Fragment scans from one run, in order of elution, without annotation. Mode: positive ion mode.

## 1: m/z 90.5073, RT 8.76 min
65.0393=66
72.0813=1000

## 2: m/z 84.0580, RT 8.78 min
56.0502=355
57.0536=122
84.0560=1000

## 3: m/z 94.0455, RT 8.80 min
62.0242=84
71.0297=1000
73.9249=46
76.0030=50
80.0350=91
81.9500=50
83.0386=49

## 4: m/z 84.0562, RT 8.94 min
56.0502=424
57.0536=238
79.0598=24
84.0560=1000

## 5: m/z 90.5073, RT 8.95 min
61.9354=51
72.0813=1000

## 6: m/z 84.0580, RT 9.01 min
56.0502=376
57.0535=445
84.0560=1000

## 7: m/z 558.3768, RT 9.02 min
57.0707=15
66.0902=9
197.0809=37
216.1017=18
234.1124=16
274.1042=13
303.1555=13
334.1255=118
391.9055=9
446.2489=107
517.3373=11
532.7602=10
558.3754=1000

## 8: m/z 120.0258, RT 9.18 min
69.0320=445
70.8894=501
72.8863=480
102.0917=1000
114.9524=508

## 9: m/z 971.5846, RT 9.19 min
203.1429=76
219.1742=339
301.1772=186
369.2031=308
371.2194=55
413.2318=72
443.2392=68
459.2369=79
473.2518=42
589.3483=50
677.3934=148
694.3691=91
703.4191=67
733.4274=112
734.4341=109
766.4229=47
895.5289=57
897.5109=109
915.5201=55
923.5656=77
938.5861=1000
971.5827=882

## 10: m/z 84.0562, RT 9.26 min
52.9642=10
56.0502=608
57.0536=1000
84.0562=731

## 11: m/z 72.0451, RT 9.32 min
53.0393=32
54.0346=38
55.0185=85
55.0550=1000
56.0502=29
57.0581=297
67.9622=21
72.0450=601

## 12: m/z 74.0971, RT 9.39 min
56.0502=230
57.0342=18
57.0706=32
74.0970=1000

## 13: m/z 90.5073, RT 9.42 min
51.0771=47
60.0286=50
72.0448=83
72.0813=1000

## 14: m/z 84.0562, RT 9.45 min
56.0502=567
57.0535=1000
67.0296=11
67.0546=10
84.0562=592

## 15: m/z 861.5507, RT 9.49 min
83.0496=238
107.0494=701
147.0803=151
149.0597=183
159.0809=61
163.1116=1000
203.1430=29
205.1221=40
219.1742=124
267.1219=25
286.1813=23
309.1332=29
314.1748=23
415.1747=345
471.2376=236
527.3000=223
563.2272=111
581.2382=87
619.2875=68
675.3491=39
731.4111=57
861.5474=130

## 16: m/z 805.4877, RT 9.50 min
57.0705=16
83.0496=221
91.0544=20
107.0494=701
119.0489=14
121.0651=23
147.0803=160
149.0596=197
159.0803=62
163.1116=1000
205.1221=47
219.1740=65
267.1229=22
309.1319=21
415.1744=364
471.2372=220
527.3002=219
563.2266=100
581.2367=19
619.2877=48
675.3514=40
731.4156=23

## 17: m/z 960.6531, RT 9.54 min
83.0496=244
107.0494=622
147.0805=180
149.0597=180
163.1115=1000
203.1431=65
205.1224=61
219.1742=331
415.1738=507
471.2364=500
527.2991=669
563.2264=217
581.2361=470
583.3591=55
619.2886=153
637.2994=397
639.4318=34
675.3507=285
693.3621=188
731.4127=303
749.4272=109
900.5780=32

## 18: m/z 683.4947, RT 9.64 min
71.0862=36
174.1279=125
188.1444=54
189.1268=91
216.1376=227
217.1217=71
218.1531=71
234.1480=157
244.1322=198
262.1434=145
272.1269=37
280.1534=37
290.1390=125
308.1487=1000
326.1591=96
335.2189=81
364.2123=154
391.2827=36
407.2389=170
494.3510=67
519.3654=794
683.4951=734

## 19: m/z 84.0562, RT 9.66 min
56.0502=535
57.0535=1000
67.0297=10
84.0563=577

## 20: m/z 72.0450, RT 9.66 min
53.0393=43
54.0346=86
55.0185=106
55.0550=1000
56.0502=65
57.0580=362
70.0655=18
72.0449=633

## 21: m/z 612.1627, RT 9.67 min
57.0707=33
73.0473=249
81.0704=31
91.0579=485
92.9992=27
114.0735=149
223.0636=469
225.0427=999
227.0217=168
266.9983=200
268.9778=100
281.0501=179
283.0298=260
285.0090=249
297.0825=290
299.0614=1000
303.0190=41
322.0768=48
355.0693=678
371.1021=55
414.0214=27
549.2021=29

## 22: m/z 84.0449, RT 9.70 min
56.0502=528
57.0536=1000
67.0297=19
84.0449=707

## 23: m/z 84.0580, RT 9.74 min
56.0502=557
57.0536=1000
67.0297=20
84.0563=516

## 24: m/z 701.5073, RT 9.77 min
53.9616=16
301.1142=20
302.1720=21
305.3653=19
306.2038=25
320.1833=78
347.1942=39
375.1877=185
376.1706=124
431.2505=72
459.3185=255
460.3026=38
487.3141=30
488.2974=42
589.3837=71
701.5050=1000

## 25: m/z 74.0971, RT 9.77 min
56.0502=551
57.0342=37
57.0706=27
74.0970=1000

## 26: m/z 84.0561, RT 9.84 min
56.0502=538
57.0535=1000
67.0549=25
84.0563=550

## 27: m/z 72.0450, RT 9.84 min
53.0393=34
54.0345=40
55.0186=99
55.0550=1000
56.0502=90
57.0580=338
70.0656=45
72.0450=516

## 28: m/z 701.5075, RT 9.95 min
181.1638=11
250.1392=15
302.1731=16
306.2029=12
314.3466=14
319.1271=27
320.1142=15
320.1833=47
375.1894=112
376.1734=66
431.2516=54
432.2346=15
459.3185=141
460.3051=14
477.2548=20
487.3151=27
488.2976=23
589.3792=56
701.5057=1000

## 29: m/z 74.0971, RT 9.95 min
56.0502=692
57.0342=45
57.0706=34
74.0970=1000

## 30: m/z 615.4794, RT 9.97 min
57.0706=47
96.0562=38
177.0881=1000
179.1048=49
193.1194=448
235.1090=20
309.2035=105
337.2344=181
381.2594=27
469.3488=219
477.6934=24
497.3815=42

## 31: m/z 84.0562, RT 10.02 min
56.0502=514
57.0535=1000
67.0297=26
67.0549=24
69.0579=20
84.0563=608

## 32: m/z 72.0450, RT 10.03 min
53.0393=31
54.0345=57
55.0186=158
55.0550=1000
56.0503=59
57.0580=375
70.0658=35
72.0449=607

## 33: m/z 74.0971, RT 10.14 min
56.0502=729
57.0342=42
57.0706=23
74.0970=1000

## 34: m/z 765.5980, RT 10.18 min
57.0706=23
58.0658=102
85.0763=18
144.1859=17
161.0597=27
174.1274=36
179.2138=17
181.0506=17
188.1432=24
200.0321=18
216.1380=154
234.1481=95
244.1321=134
262.1424=71
272.1270=35
280.1544=31
290.1385=97
306.1311=23
308.1132=32
308.1486=1000
326.1591=145
438.2840=23

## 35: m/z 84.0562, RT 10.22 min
56.0502=577
57.0535=1000
67.0297=41
67.0548=38
69.0578=21
84.0562=708

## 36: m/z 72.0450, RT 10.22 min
53.0393=52
54.0345=35
55.0186=136
55.0550=1000
56.0502=74
57.0580=410
70.0658=52
72.0450=440

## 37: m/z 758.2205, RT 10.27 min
73.0474=378
91.0578=685
114.0736=244
149.0448=228
167.0554=385
190.0715=56
221.0843=90
225.0427=266
239.0946=210
266.9977=72
268.9784=54
281.0502=135
283.0301=126
285.0098=83
299.0611=1000
322.0784=51
344.9761=153
355.0696=171
359.0280=270
415.0366=158
429.0872=184
503.1071=132

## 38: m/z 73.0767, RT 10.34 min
56.0502=600
58.0294=8
58.0611=10
70.9197=15
70.9228=10
73.0766=1000

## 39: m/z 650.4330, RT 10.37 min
52.9775=19
57.0706=399
91.0547=29
102.1376=21
131.0195=21
147.1169=35
230.9896=22
251.0463=100
308.7172=27
327.0396=48
327.0771=1000
383.1400=638
439.2029=752
495.2654=659
551.2498=42
551.3286=702
607.3904=626

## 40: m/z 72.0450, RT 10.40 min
53.0393=43
54.0345=46
55.0186=244
55.0550=1000
56.0504=96
57.0580=485
70.0656=42
72.0449=635

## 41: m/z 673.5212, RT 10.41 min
55.0674=15
57.0707=34
96.0560=99
136.8807=19
177.0883=1000
179.1038=106
193.1195=579
209.1513=27
265.1765=152
337.2345=305
360.2368=17
425.3233=85
497.3813=118

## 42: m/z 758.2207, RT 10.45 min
73.0474=475
91.0577=837
114.0735=297
149.0448=253
167.0553=427
221.0839=112
225.0426=325
239.0946=226
266.9984=120
268.9780=74
281.0508=136
283.0298=177
285.0093=117
299.0611=1000
322.0771=65
342.9968=72
344.9757=184
355.0689=188
359.0275=294
415.0361=169
429.0879=216
503.1072=151

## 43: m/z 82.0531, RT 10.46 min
54.0346=412
55.0379=1000
56.0502=13
65.0392=17
67.0297=46
67.0423=143
80.0498=29
82.0531=251

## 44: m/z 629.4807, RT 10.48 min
57.0707=274
85.9754=27
170.0365=129
174.0309=46
184.0526=51
226.0978=84
232.2193=36
250.0623=674
282.1612=42
306.1247=492
362.1868=527
418.1935=29
418.2499=865
441.5242=30
474.3127=1000
497.4286=29
530.3748=649
543.3911=29
586.3427=31
586.4371=954

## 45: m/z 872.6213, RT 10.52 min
70.9892=26
71.0861=61
228.1386=21
242.1537=55
244.1689=56
270.1487=75
272.1642=30
274.1437=25
288.1591=106
290.1746=27
298.1437=57
316.1541=57
458.2176=25
476.2274=97
514.2772=21
532.2808=22
570.3473=29
588.3464=129
648.3752=21
700.4791=96
812.5927=63
872.6193=1000

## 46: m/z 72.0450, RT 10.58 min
53.0394=44
54.0345=24
55.0185=175
55.0549=1000
56.0501=72
57.0580=395
70.0655=46
72.0449=376

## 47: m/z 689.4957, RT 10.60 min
120.8921=16
312.8589=16
353.1183=32
408.2384=16
465.2439=148
577.3670=108
689.4938=1000

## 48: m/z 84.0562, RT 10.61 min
56.0502=636
57.0535=1000
67.0297=53
67.0549=41
84.0562=833

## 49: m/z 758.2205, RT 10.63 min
73.0474=447
91.0578=851
114.0735=293
149.0448=266
167.0553=439
190.0712=76
221.0847=89
225.0428=308
239.0945=238
266.9985=120
268.9785=62
281.0502=154
283.0299=161
285.0098=118
299.0609=1000
341.0173=62
344.9759=171
355.0694=166
359.0280=253
415.0362=201
429.0888=240
503.1082=162

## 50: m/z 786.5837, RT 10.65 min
107.0498=29
229.0373=15
276.8964=16
345.7930=18
376.1338=16
432.1990=110
450.2063=114
488.2627=32
496.9641=16
544.3240=27
562.3346=240
674.4528=116
786.5828=1000

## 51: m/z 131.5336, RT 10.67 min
69.0704=28
74.0971=22
75.1004=25
85.0762=25
86.0968=1000
105.0448=30

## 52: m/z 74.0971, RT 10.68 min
56.0502=461
57.0342=27
57.0706=21
74.0969=1000

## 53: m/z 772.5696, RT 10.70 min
55.0286=27
83.0107=45
151.0722=28
155.1281=30
179.1047=39
207.1353=105
221.0807=42
227.0417=28
237.8960=26
279.1562=43
335.2181=595
341.1537=31
349.2322=30
391.2817=539
407.2385=56
519.3632=246
768.3783=31
772.5673=1000

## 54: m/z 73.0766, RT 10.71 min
56.0502=684
57.0579=10
58.0614=13
71.4167=22
73.0766=1000

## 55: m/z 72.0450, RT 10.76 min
53.0394=40
55.0186=183
55.0549=1000
56.0502=70
57.0580=362
70.0657=50
72.0449=345

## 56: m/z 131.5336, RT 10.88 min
69.0704=35
72.0812=35
86.0969=1000
105.0451=44

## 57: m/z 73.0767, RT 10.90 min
56.0217=9
56.0502=648
56.0583=83
58.0615=10
70.0830=8
73.0766=1000

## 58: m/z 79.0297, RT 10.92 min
52.0189=1000
53.0030=10
63.9985=11
66.0345=20
79.0295=155

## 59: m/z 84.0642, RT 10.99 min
56.0502=587
57.0535=1000
67.0296=55
67.0548=47
84.0642=897

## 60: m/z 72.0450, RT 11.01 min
53.0393=41
54.0345=35
55.0186=252
55.0549=1000
56.0502=80
57.0580=387
70.0657=63
72.0449=506

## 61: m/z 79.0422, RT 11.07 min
52.0190=1000
66.0343=18
79.0421=140

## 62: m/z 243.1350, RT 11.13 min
51.8981=50
79.0896=55
108.0555=60
120.0557=150
161.0817=1000
179.0932=69
202.1089=628
220.1189=358
243.1384=452

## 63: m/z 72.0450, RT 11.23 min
53.0392=30
54.0346=32
55.0186=233
55.0549=1000
56.0502=85
57.0580=411
70.0657=54
72.0450=387

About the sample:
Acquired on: Q Exactive Plus
Study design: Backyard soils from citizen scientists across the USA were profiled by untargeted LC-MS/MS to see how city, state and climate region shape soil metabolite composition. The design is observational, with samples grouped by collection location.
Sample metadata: setting: city: Binger; state: OK; material: backyard soil; extract: methanol/dichloromethane/ethyl acetate/acetonitrile 1:1:1:1; method: C18 reverse phase, positive mode, Q Exactive Plus
Data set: Universtiy of Oklahoma USA soils 2019
